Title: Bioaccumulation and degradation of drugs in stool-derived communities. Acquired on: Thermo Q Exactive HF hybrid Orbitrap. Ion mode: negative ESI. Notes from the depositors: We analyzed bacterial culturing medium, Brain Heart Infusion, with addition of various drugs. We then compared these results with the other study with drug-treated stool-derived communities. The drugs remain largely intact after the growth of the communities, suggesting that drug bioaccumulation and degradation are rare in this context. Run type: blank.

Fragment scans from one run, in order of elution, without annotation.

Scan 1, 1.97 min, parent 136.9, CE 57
55.9|26,57.3|24,59.6|23,70.2|23,77.9|23,92.9|73,93.0|34,130.3|25,132.5|24,136.9|100

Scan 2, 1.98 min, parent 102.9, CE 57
51.4|83,52.5|94,55.5|88,56.6|85,57.7|82,65.4|83,68.3|93,69.4|100,72.9|91,74.9|81,75.7|97,78.5|81,82.6|81,83.6|85,85.5|88,87.8|92,87.9|100,93.7|83

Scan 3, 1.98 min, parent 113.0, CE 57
69.0|100,113.0|3

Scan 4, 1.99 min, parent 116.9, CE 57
51.2|4,57.0|5,66.2|4,73.0|6,80.5|4,99.9|64,116.9|100

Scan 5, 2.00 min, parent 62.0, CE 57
62.0|100

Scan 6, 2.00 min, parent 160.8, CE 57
67.5|2,68.9|2,71.4|2,151.6|2,160.8|100

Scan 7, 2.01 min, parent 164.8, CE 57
57.7|7,70.9|6,72.5|7,79.0|7,97.8|8,99.7|7,99.9|8,125.9|7,131.6|6,140.0|6,164.8|100

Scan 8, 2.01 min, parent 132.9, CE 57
52.2|11,59.6|9,64.9|10,132.9|100

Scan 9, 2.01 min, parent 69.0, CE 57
69.0|100

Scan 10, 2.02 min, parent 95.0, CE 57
52.8|28,54.1|26,60.8|30,77.0|62,95.0|83,95.0|100

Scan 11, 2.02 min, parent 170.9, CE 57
50.7|9,52.2|8,74.0|10,126.9|100,150.0|11

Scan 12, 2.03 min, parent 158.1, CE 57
61.2|51,77.8|43,95.3|45,99.0|47,113.3|43,158.1|100

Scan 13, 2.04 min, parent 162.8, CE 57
73.2|2,80.3|3,84.7|2,88.3|3,119.0|3,129.5|2,162.8|100

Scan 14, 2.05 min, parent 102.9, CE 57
57.8|89,76.4|100,91.6|88,103.2|88

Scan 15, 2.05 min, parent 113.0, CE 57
69.0|100,113.0|4

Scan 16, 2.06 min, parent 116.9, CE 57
73.0|13,98.2|4,99.9|77,101.9|5,116.9|100

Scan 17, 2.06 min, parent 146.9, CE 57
51.5|16,59.0|14,62.0|50,72.7|18,82.2|15,87.9|62,93.4|16,102.9|100,123.9|54,124.7|17

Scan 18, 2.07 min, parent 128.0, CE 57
52.0|7,112.0|9,114.5|8,128.0|100

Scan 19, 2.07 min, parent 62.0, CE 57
62.0|100

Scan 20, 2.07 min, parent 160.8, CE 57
54.8|2,57.3|2,94.3|3,115.9|2,160.8|100,160.9|3

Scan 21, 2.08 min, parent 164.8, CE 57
52.5|7,54.3|7,56.3|7,63.9|7,70.0|7,84.7|8,111.7|7,164.8|100

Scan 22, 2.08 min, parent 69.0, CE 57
63.9|6,69.0|100

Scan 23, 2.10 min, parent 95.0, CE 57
72.6|31,73.8|28,77.0|46,95.0|66,95.0|100

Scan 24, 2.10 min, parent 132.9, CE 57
59.4|10,61.3|12,88.7|10,91.2|11,92.8|10,132.9|100

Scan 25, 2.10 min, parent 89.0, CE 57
62.7|100,75.2|82

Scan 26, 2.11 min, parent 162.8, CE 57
51.4|1,56.1|1,57.3|2,67.5|1,75.2|1,80.1|1,104.8|1,162.8|100,162.9|2

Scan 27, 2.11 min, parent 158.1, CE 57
52.2|56,53.5|56,74.6|57,95.3|64,116.4|59,140.5|70,148.1|61,158.1|100

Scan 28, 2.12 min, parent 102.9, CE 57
50.4|88,53.1|100,61.1|93,72.5|100

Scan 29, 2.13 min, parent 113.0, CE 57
69.0|100,113.0|3

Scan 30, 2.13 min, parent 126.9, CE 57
67.2|43,84.0|45,90.1|44,92.7|39,105.8|40,116.3|37,126.9|100

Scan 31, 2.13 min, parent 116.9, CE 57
71.0|4,73.0|8,74.8|4,95.5|4,99.9|67,116.9|100

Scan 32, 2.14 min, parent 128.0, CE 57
57.3|7,57.8|7,60.3|7,104.9|8,107.6|7,128.0|100

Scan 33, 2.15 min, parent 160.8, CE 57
52.2|1,62.3|1,74.4|1,79.2|1,79.9|1,80.4|1,114.7|1,148.6|1,160.8|1,160.8|100,160.9|2

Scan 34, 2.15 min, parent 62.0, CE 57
53.1|1,53.6|1,62.0|100

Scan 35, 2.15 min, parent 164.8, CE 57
51.1|3,51.7|3,64.8|3,131.9|3,164.8|100

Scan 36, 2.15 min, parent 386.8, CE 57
60.5|83,84.1|87,84.1|82,118.5|86,125.2|89,126.6|79,129.1|83,155.9|85,156.9|82,187.7|91,239.8|98,296.6|100,363.0|84

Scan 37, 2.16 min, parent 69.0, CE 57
55.9|5,62.7|5,69.0|100

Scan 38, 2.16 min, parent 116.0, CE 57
59.4|16,84.0|25,99.9|22,102.9|17,104.9|24,115.9|43,116.1|100

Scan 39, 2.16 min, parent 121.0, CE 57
59.7|27,104.9|24,107.9|25,116.3|25,121.0|100

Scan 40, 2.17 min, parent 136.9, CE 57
50.4|18,54.2|14,58.6|16,65.1|17,92.9|80,126.3|16,136.9|100

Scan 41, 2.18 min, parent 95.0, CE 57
53.8|31,55.8|26,59.4|27,77.0|73,77.2|29,78.1|28,93.1|30,95.0|75,95.0|100

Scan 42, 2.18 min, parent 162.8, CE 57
162.8|1,162.8|100,162.9|1,162.9|1,162.9|1

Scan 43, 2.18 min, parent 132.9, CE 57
92.5|12,93.7|11,132.9|100

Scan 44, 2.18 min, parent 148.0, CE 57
105.8|100,131.0|94

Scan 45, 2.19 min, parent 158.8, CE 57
57.5|5,61.0|6,71.9|5,107.2|6,109.2|6,128.1|5,129.8|5,142.5|5,158.8|100

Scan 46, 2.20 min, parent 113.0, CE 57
69.0|100,113.0|4

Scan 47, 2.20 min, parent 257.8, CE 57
183.9|3,184.9|16,186.9|8,202.9|19,204.9|10,219.8|43,221.8|100,257.8|9

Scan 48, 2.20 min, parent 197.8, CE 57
160.8|36,162.8|100,197.8|79

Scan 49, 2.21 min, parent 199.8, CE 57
162.8|2,162.8|90,164.8|83,199.8|2,199.8|100,199.8|3

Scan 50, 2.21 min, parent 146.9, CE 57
60.9|49,73.2|55,74.1|53,87.9|87,90.4|48,93.4|49,95.5|50,102.9|100,123.9|74

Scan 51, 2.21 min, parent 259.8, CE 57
121.6|2,122.1|2,183.9|6,184.9|9,186.9|20,202.9|9,204.9|21,206.9|2,221.8|100,221.9|5,223.8|70,225.5|2,259.8|13

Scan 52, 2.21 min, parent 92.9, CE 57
59.4|22,63.4|23,88.1|23,92.9|100

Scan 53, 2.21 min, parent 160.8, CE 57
160.8|1,160.8|2,160.8|100,160.9|2

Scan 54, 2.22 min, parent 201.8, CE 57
52.6|2,103.2|3,126.5|2,164.8|100,166.8|31,184.9|6,201.8|67

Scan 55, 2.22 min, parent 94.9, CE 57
53.4|20,56.8|21,57.4|20,58.8|21,61.5|21,69.0|20,94.9|100,95.0|42

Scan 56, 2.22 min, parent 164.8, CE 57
164.8|2,164.8|100,164.9|2

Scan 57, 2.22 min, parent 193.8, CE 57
54.9|3,55.6|3,67.5|3,122.4|3,124.3|3,131.7|3,135.9|4,158.8|100,165.3|3,193.8|50

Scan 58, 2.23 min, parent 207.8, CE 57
57.0|14,66.6|13,125.9|34,127.9|100,145.5|14,157.9|45,159.9|95,162.8|87,163.8|74,179.5|17,193.1|16

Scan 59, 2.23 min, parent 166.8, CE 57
52.2|4,54.1|4,54.6|3,62.3|3,64.2|4,67.8|3,78.7|4,104.9|4,146.9|4,166.8|100

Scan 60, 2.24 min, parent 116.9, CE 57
57.3|5,67.3|5,73.0|10,80.5|5,81.1|6,81.2|5,85.1|5,99.9|78,103.4|5,116.9|100

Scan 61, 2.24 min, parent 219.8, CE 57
55.0|1,69.6|1,71.9|1,75.8|1,88.5|1,104.0|1,113.4|1,139.3|1,140.2|1,141.6|1,166.9|1,183.9|4,184.9|13,201.9|1,202.9|20,219.8|2,219.8|100

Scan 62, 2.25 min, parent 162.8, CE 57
84.0|1,115.9|1,162.8|2,162.8|100,162.9|2,162.9|1

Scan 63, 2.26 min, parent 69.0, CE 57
52.6|7,69.0|100

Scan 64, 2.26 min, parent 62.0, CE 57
56.6|2,57.9|2,62.0|100

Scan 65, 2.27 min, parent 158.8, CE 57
63.0|6,64.0|6,64.2|6,105.6|6,134.3|7,158.8|100

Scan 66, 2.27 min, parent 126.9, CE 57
54.4|16,61.1|15,66.7|15,72.5|19,74.7|16,100.3|16,126.9|100,126.9|19

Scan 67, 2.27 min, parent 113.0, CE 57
69.0|100,113.0|5

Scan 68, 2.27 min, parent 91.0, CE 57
52.4|84,58.0|81,64.9|90,66.4|94,90.9|100

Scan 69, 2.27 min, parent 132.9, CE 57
50.1|7,61.8|7,132.9|100

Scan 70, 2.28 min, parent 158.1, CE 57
54.6|42,66.3|48,88.7|49,118.3|53,158.1|100

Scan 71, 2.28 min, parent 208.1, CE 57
52.9|6,54.1|5,54.6|6,56.6|6,62.0|14,72.0|12,74.0|9,75.0|8,97.3|6,120.1|48,121.1|38,125.3|6,146.1|18,164.1|15,208.1|100

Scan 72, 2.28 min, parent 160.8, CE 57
115.0|1,160.8|2,160.8|100,160.9|3

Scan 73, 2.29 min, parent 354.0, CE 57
56.3|20,70.5|26,90.0|22,108.3|24,138.3|22,144.8|25,264.0|44,292.3|23,308.0|100,326.1|36

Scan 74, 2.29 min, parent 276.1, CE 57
55.5|10,95.4|11,95.9|11,120.1|19,121.1|12,208.1|100,213.5|12,230.1|34,276.1|15
